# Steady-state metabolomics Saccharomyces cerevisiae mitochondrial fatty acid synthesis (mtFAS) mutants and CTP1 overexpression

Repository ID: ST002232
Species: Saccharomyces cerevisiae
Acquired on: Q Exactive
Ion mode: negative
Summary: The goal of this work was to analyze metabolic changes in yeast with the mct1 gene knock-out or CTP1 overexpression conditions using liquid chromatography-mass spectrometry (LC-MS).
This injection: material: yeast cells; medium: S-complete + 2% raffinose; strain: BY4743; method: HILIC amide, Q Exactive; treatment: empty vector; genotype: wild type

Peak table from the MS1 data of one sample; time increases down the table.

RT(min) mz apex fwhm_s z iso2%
7.98 180.061 2.6e6 3 - -
7.98 236.002 2.1e6 11 - -
7.98 100.934 2.0e6 13 - -
7.98 181.077 1.5e6 12 - -
7.98 327.063 5.5e6 9 1 -
7.98 343.037 3.5e6 9 - -
7.99 79.957 2.2e6 6 - -
8.01 335.102 1.7e6 7 1 -
8.01 146.083 1.8e6 13 - -
8.01 319.128 1.6e6 11 - -
8.02 180.073 4.7e6 3 - -
8.03 208.985 4.7e6 10 - -
8.04 194.906 2.0e6 14 - -
8.04 286.978 2.7e6 9 - -
8.05 267.146 5.5e6 14 - -
8.05 271.004 4.3e6 10 - -
8.05 144.067 2.0e6 11 - -
8.06 180.072 7.3e6 8 - -
8.07 466.124 1.6e6 8 - -
8.07 249.109 5.1e6 5 1 -
8.07 124.012 4.4e6 4 - -
8.09 728.153 2.5e6 4 - -
8.10 136.892 4.2e6 17 - -
8.10 248.114 4.1e6 5 1 -
8.10 323.079 1.8e6 6 1 -
8.11 173.057 2.3e6 5 1 18
8.11 295.998 7.9e6 4 1 3
8.11 113.061 2.0e6 2 - -
8.11 182.057 1.7e6 7 - -
8.11 135.895 1.5e6 16 - -
8.12 115.040 4.0e6 17 - -
8.12 154.063 2.3e6 5 - -
8.12 188.101 1.9e6 5 - -
8.12 171.041 2.8e6 6 - -
8.13 125.098 1.8e6 5 1 -
8.13 135.030 6.5e6 19 - -
8.13 113.061 2.1e6 19 - -
8.14 176.065 4.8e6 24 - -
8.14 233.078 3.0e6 5 - -
8.14 155.047 2.1e6 5 - -
8.14 121.030 1.4e6 70 - -
8.15 183.078 1.6e6 9 1 -
8.17 116.929 5.4e6 2 - -
8.17 220.083 4.7e6 7 1 -
8.20 250.093 3.8e6 8 1 -
8.20 306.156 3.3e6 8 - -
8.21 371.137 2.2e6 11 1 -
8.21 241.012 4.7e6 7 1 -
8.21 291.099 1.4e6 6 - -
8.22 116.075 1.7e6 4 1 -
8.22 334.070 1.6e6 7 1 29
8.22 178.051 1.4e6 9 - -
8.23 219.099 3.6e6 7 1 -
8.28 253.131 1.9e6 22 - -
8.28 283.105 1.5e6 7 1 -
8.29 173.093 4.3e6 7 - -
8.29 280.997 2.4e6 13 1 -
8.29 106.041 5.7e6 2 1 -
8.30 114.052 2.0e6 4 - -
8.30 135.046 1.6e6 11 - -
8.31 124.008 3.3e6 7 - -
8.32 182.075 2.2e6 13 - -
8.33 179.035 3.3e6 7 1 -
8.33 111.020 1.5e6 1 - -
8.34 269.070 1.4e6 8 - -
8.34 217.048 4.6e6 12 1 36
8.36 207.089 1.7e6 8 - -
8.36 251.101 2.8e6 11 - -
8.38 142.051 6.6e6 14 - -
8.38 173.082 5.7e6 8 1 -
8.38 175.072 2.0e6 14 1 10
8.38 111.020 1.6e6 3 - -
8.38 267.075 2.1e6 12 1 -
8.39 113.025 2.9e6 9 - -
8.40 89.025 4.6e6 5 - -
8.40 119.035 1.9e6 20 - -
8.40 155.047 2.5e6 27 - -
8.40 111.020 1.7e6 2 - -
8.41 106.041 6.3e6 3 - -
8.42 113.025 3.0e6 17 - -
8.43 114.062 2.0e6 7 1 -
8.43 132.868 1.6e6 20 - -
8.44 215.033 4.6e6 19 - -
8.44 217.030 1.6e6 17 - -
8.44 71.014 2.3e6 26 - -
8.44 191.056 1.8e6 14 - -
8.47 111.020 1.6e6 2 - -
8.49 369.121 4.2e6 13 - -
8.50 179.056 7.6e6 20 1 -
8.54 367.105 9.2e6 12 1 3
8.54 190.051 2.5e6 15 - -
8.56 178.051 1.5e6 15 - -
8.56 366.109 2.4e6 12 - -
8.57 334.070 2.8e6 16 - -
8.60 205.083 4.5e6 8 1 -
8.61 191.104 2.2e6 12 1 -
8.64 174.077 7.6e6 11 1 -
8.64 156.067 3.3e6 11 1 -
8.65 161.046 3.8e6 30 - -
8.66 101.025 4.3e6 16 - -
